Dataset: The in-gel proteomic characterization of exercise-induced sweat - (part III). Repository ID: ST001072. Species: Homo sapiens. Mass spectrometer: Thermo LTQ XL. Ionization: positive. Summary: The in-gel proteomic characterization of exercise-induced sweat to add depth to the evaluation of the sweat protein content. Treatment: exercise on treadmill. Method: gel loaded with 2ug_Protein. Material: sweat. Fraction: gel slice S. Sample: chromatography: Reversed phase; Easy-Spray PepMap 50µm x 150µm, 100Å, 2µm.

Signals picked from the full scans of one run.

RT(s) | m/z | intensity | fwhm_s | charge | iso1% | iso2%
1727 | 752.867 | 1.3e4 | 61 | - | - | -
1727 | 760.348 | 1.2e4 | 53 | - | - | -
1727 | 645.833 | 1.2e4 | 23 | - | - | -
1727 | 941.492 | 1.2e4 | 61 | 1 | 77 | -
1727 | 535.770 | 1.2e4 | 23 | - | - | -
1727 | 438.718 | 1.2e4 | 153 | 2 | 72 | -
1727 | 658.302 | 1.1e4 | 38 | - | - | -
1727 | 559.793 | 1.0e4 | 161 | - | - | -
1727 | 645.330 | 9.3e3 | 69 | - | - | -
1727 | 753.349 | 9.0e3 | 61 | 2 | 91 | -
1727 | 742.387 | 8.9e3 | 115 | - | - | -
1727 | 468.244 | 8.8e3 | 77 | - | - | -
1727 | 400.181 | 8.5e3 | 30 | - | - | -
1727 | 726.432 | 7.4e3 | 177 | - | - | -
1727 | 440.249 | 7.2e3 | 123 | - | - | -
1727 | 762.844 | 6.9e3 | 61 | - | - | -
1727 | 454.266 | 6.7e3 | 262 | - | - | -
1727 | 369.212 | 6.6e3 | 161 | - | - | -
1727 | 614.313 | 6.4e3 | 53 | - | - | -
1727 | 771.340 | 6.2e3 | 45 | - | - | -
1727 | 355.197 | 6.0e3 | 61 | - | - | -
1727 | 772.437 | 5.5e3 | 92 | - | - | -
1727 | 668.450 | 4.6e3 | 69 | - | - | -
1727 | 433.251 | 4.5e3 | 61 | - | - | -
1727 | 543.275 | 4.0e3 | 107 | - | - | -
1727 | 536.272 | 3.7e3 | 84 | - | - | -
1735 | 783.871 | 1.4e4 | 31 | 1 | 42 | -
1735 | 397.207 | 9.9e3 | 146 | - | - | -
1735 | 577.262 | 9.0e3 | 161 | 2 | 62 | -
1735 | 810.397 | 7.4e3 | 38 | - | - | -
1735 | 367.197 | 4.8e3 | 146 | - | - | -
1735 | 1070.535 | 4.6e3 | 62 | - | - | -
1735 | 687.391 | 4.3e3 | 192 | - | - | -
1735 | 866.468 | 4.1e3 | 162 | - | - | -
1735 | 804.364 | 3.8e3 | 46 | - | - | -
1735 | 588.755 | 2.8e3 | 77 | - | - | -
1735 | 455.259 | 2.6e3 | 162 | - | - | -
1735 | 1023.473 | 2.5e3 | 123 | - | - | -
1735 | 444.280 | 2.4e3 | 162 | - | - | -
1743 | 604.917 | 9.2e3 | 169 | - | - | -
1743 | 572.304 | 9.0e3 | 161 | 1 | 41 | -
1743 | 459.291 | 7.3e3 | 208 | - | - | -
1743 | 596.238 | 4.9e3 | 107 | - | - | -
1743 | 434.238 | 3.7e3 | 216 | - | - | -
1743 | 579.121 | 3.4e3 | 84 | - | - | -
1743 | 767.830 | 2.8e3 | 53 | - | - | -
1750 | 569.279 | 1.1e4 | 123 | 2 | 63 | -
1750 | 1116.574 | 1.0e4 | 169 | 1 | 37 | -
1750 | 386.239 | 6.8e3 | 53 | - | - | -
1750 | 588.333 | 6.3e3 | 130 | - | - | -
1750 | 763.354 | 5.2e3 | 38 | - | - | -
1750 | 756.840 | 4.9e3 | 138 | - | - | -
1750 | 1143.552 | 4.2e3 | 69 | - | - | -
1750 | 670.448 | 3.4e3 | 115 | - | - | -
1750 | 1091.473 | 3.0e3 | 69 | - | - | -
1758 | 636.333 | 6.9e3 | 123 | - | - | -
1758 | 1137.552 | 3.5e3 | 84 | - | - | -
1758 | 855.481 | 3.0e3 | 138 | - | - | -
1758 | 779.848 | 2.6e3 | 61 | - | - | -
1766 | 661.339 | 6.9e3 | 77 | - | - | -
1766 | 383.228 | 5.0e3 | 200 | - | - | -
1766 | 970.507 | 4.3e3 | 161 | - | - | -
1766 | 570.769 | 3.7e3 | 192 | - | - | -
1766 | 413.755 | 3.4e3 | 77 | - | - | -
1766 | 471.750 | 3.1e3 | 53 | - | - | -
1766 | 563.073 | 2.3e3 | 278 | - | - | -
1773 | 566.304 | 8.1e3 | 100 | 2 | 102 | -
1773 | 906.872 | 7.1e3 | 100 | - | - | -
1773 | 600.333 | 6.8e3 | 139 | - | - | -
1773 | 549.283 | 6.6e3 | 61 | - | - | -
1773 | 441.232 | 6.4e3 | 154 | - | - | -
1773 | 392.726 | 4.3e3 | 161 | - | - | -
1773 | 443.738 | 3.2e3 | 77 | - | - | -
1781 | 741.460 | 1.2e4 | 39 | - | - | -
1781 | 882.538 | 1.2e4 | 31 | - | - | -
1781 | 854.543 | 8.4e3 | 46 | - | - | -
1781 | 541.344 | 7.7e3 | 62 | - | - | -
1781 | 893.856 | 5.4e3 | 200 | - | - | -
1781 | 1097.561 | 4.6e3 | 77 | - | - | -
1781 | 529.295 | 4.5e3 | 77 | - | - | -
1789 | 580.271 | 6.9e3 | 185 | - | - | -
1789 | 457.252 | 4.1e3 | 92 | - | - | -
1789 | 956.390 | 3.2e3 | 93 | - | - | -
1797 | 673.301 | 1.4e4 | 54 | - | - | -
1797 | 457.228 | 1.1e4 | 123 | - | - | -
1797 | 886.414 | 1.0e4 | 62 | - | - | -
1797 | 729.375 | 9.1e3 | 108 | - | - | -
1797 | 526.249 | 8.1e3 | 155 | - | - | -
1797 | 581.256 | 8.0e3 | 62 | - | - | -
1797 | 883.369 | 7.5e3 | 161 | - | - | -
1797 | 605.254 | 7.0e3 | 77 | - | - | -
1797 | 429.233 | 6.8e3 | 77 | - | - | -
1797 | 894.858 | 6.5e3 | 100 | - | - | -
1797 | 803.432 | 6.0e3 | 207 | - | - | -
1797 | 521.281 | 5.1e3 | 146 | - | - | -
1797 | 529.260 | 3.8e3 | 77 | - | - | -
1797 | 401.238 | 3.3e3 | 123 | - | - | -
1797 | 441.197 | 3.0e3 | 109 | - | - | -
1804 | 772.334 | 1.3e4 | 77 | - | - | -
1804 | 1056.519 | 1.1e4 | 31 | - | - | -
1804 | 469.191 | 9.4e3 | 77 | - | - | -
1804 | 754.359 | 6.2e3 | 85 | - | - | -
1804 | 479.247 | 4.5e3 | 109 | - | - | -
1804 | 605.742 | 4.5e3 | 85 | - | - | -
1804 | 411.222 | 4.0e3 | 123 | - | - | -
1804 | 612.737 | 3.7e3 | 77 | - | - | -
1804 | 373.171 | 2.9e3 | 107 | - | - | -
1812 | 538.213 | 6.5e3 | 77 | - | - | -
1812 | 622.741 | 5.3e3 | 109 | - | - | -
1828 | 883.869 | 5.3e3 | 239 | - | - | -
1828 | 624.734 | 3.3e3 | 46 | - | - | -
1843 | 609.794 | 4.1e3 | 110 | - | - | -
1850 | 566.470 | 7.1e3 | 39 | - | - | -
1850 | 484.250 | 4.0e3 | 70 | - | - | -
1850 | 582.817 | 4.0e3 | 46 | - | - | -
1866 | 547.737 | 3.9e3 | 39 | - | - | -
1873 | 566.070 | 9.3e3 | 47 | - | - | -
1873 | 906.900 | 5.0e3 | 110 | - | - | -
1873 | 427.301 | 4.5e3 | 280 | - | - | -
1873 | 358.065 | 2.3e3 | 78 | - | - | -
1881 | 830.374 | 9.6e3 | 24 | 3 | 89 | -
1881 | 829.706 | 5.7e3 | 48 | - | - | -
1881 | 579.121 | 2.7e3 | 39 | - | - | -
1890 | 614.259 | 4.3e3 | 141 | - | - | -
1890 | 475.002 | 3.2e3 | 111 | - | - | -
1890 | 589.279 | 1.6e3 | 79 | - | - | -
1898 | 562.868 | 1.4e4 | 48 | - | - | -
1898 | 936.441 | 7.3e3 | 87 | - | - | -
1898 | 705.383 | 2.0e3 | 63 | - | - | -
1898 | 475.286 | 1.9e3 | 88 | - | - | -
1906 | 666.569 | 1.3e4 | 55 | - | - | -
1906 | 1093.463 | 1.0e4 | 126 | 1 | 54 | -
1906 | 657.491 | 1.0e4 | 40 | - | - | -
1906 | 680.825 | 8.8e3 | 48 | 2 | 74 | -
1906 | 681.074 | 8.6e3 | 23 | 2 | 75 | -
1906 | 547.234 | 6.0e3 | 56 | - | - | -
1906 | 727.012 | 4.4e3 | 47 | - | - | -
1906 | 581.337 | 4.3e3 | 111 | - | - | -
1906 | 666.348 | 3.2e3 | 88 | - | - | -
1906 | 521.133 | 2.0e3 | 71 | - | - | -
1913 | 670.324 | 1.1e4 | 32 | - | - | -
1913 | 684.578 | 5.7e3 | 47 | - | - | -
1913 | 671.071 | 5.0e3 | 32 | - | - | -
1921 | 719.332 | 5.6e3 | 48 | - | - | -
1929 | 401.240 | 1.9e3 | 56 | - | - | -
1937 | 539.062 | 8.5e3 | 48 | - | - | -
1937 | 389.181 | 3.8e3 | 86 | - | - | -
1937 | 584.903 | 3.6e3 | 95 | - | - | -
1945 | 539.463 | 1.1e4 | 64 | - | - | -
1945 | 674.827 | 5.7e3 | 32 | - | - | -
1945 | 670.574 | 5.6e3 | 79 | - | - | -
1953 | 539.263 | 1.3e4 | 64 | - | - | -
1953 | 890.444 | 1.1e4 | 56 | 1 | 56 | -
1953 | 496.601 | 1.1e4 | 32 | 3 | 52 | -
1953 | 898.102 | 4.9e3 | 64 | - | - | -
1953 | 358.065 | 3.0e3 | 64 | - | - | -
1953 | 535.657 | 2.6e3 | 64 | - | - | -
1953 | 547.736 | 2.3e3 | 40 | - | - | -
1953 | 409.291 | 2.3e3 | 48 | - | - | -
1961 | 783.968 | 5.1e3 | 40 | - | - | -
1961 | 579.120 | 2.7e3 | 40 | - | - | -
1961 | 432.084 | 2.5e3 | 64 | - | - | -
1969 | 593.156 | 3.4e3 | 56 | - | - | -
1969 | 575.281 | 3.3e3 | 56 | - | - | -
1969 | 547.263 | 3.1e3 | 72 | - | - | -
1977 | 821.364 | 3.6e3 | 79 | - | - | -
1977 | 539.862 | 2.8e3 | 40 | - | - | -
1985 | 512.306 | 1.1e4 | 38 | - | - | -
1985 | 687.852 | 5.2e3 | 53 | - | - | -
2000 | 563.267 | 1.2e4 | 62 | - | - | -
2000 | 623.316 | 1.0e4 | 62 | - | - | -
2000 | 539.664 | 6.4e3 | 93 | - | - | -
2008 | 563.070 | 9.4e3 | 86 | - | - | -
2008 | 1293.628 | 8.6e3 | 38 | - | - | -
2008 | 729.867 | 8.2e3 | 62 | - | - | -
2008 | 705.282 | 7.5e3 | 38 | - | - | -
2008 | 688.831 | 5.5e3 | 109 | - | - | -
2015 | 749.702 | 1.4e4 | 47 | - | - | -
2015 | 815.439 | 1.2e4 | 31 | - | - | -
2015 | 760.868 | 1.2e4 | 38 | - | - | -
2015 | 632.318 | 1.0e4 | 38 | 2 | 118 | -
2015 | 1549.730 | 9.3e3 | 63 | - | - | -
2015 | 1131.555 | 8.6e3 | 70 | - | - | -
2015 | 731.032 | 8.5e3 | 31 | - | - | -
2015 | 670.071 | 7.2e3 | 62 | - | - | -
2015 | 579.285 | 6.8e3 | 39 | - | - | -
2015 | 481.222 | 5.4e3 | 30 | - | - | -
2030 | 690.354 | 1.4e4 | 25 | - | - | -
2030 | 447.254 | 9.6e3 | 48 | - | - | -
2030 | 905.347 | 9.1e3 | 33 | - | - | -
2030 | 745.690 | 9.0e3 | 71 | - | - | -
2030 | 919.889 | 7.6e3 | 56 | - | - | -
2030 | 726.363 | 7.5e3 | 63 | - | - | -
2030 | 1018.430 | 7.2e3 | 48 | - | - | -
2030 | 666.819 | 6.3e3 | 40 | - | - | -
2039 | 854.389 | 5.6e3 | 48 | - | - | -
2039 | 372.099 | 5.1e3 | 215 | - | - | -
2039 | 885.392 | 5.0e3 | 63 | - | - | -
2063 | 821.733 | 6.3e3 | 47 | - | - | -
2070 | 447.114 | 4.2e3 | 220 | - | - | -
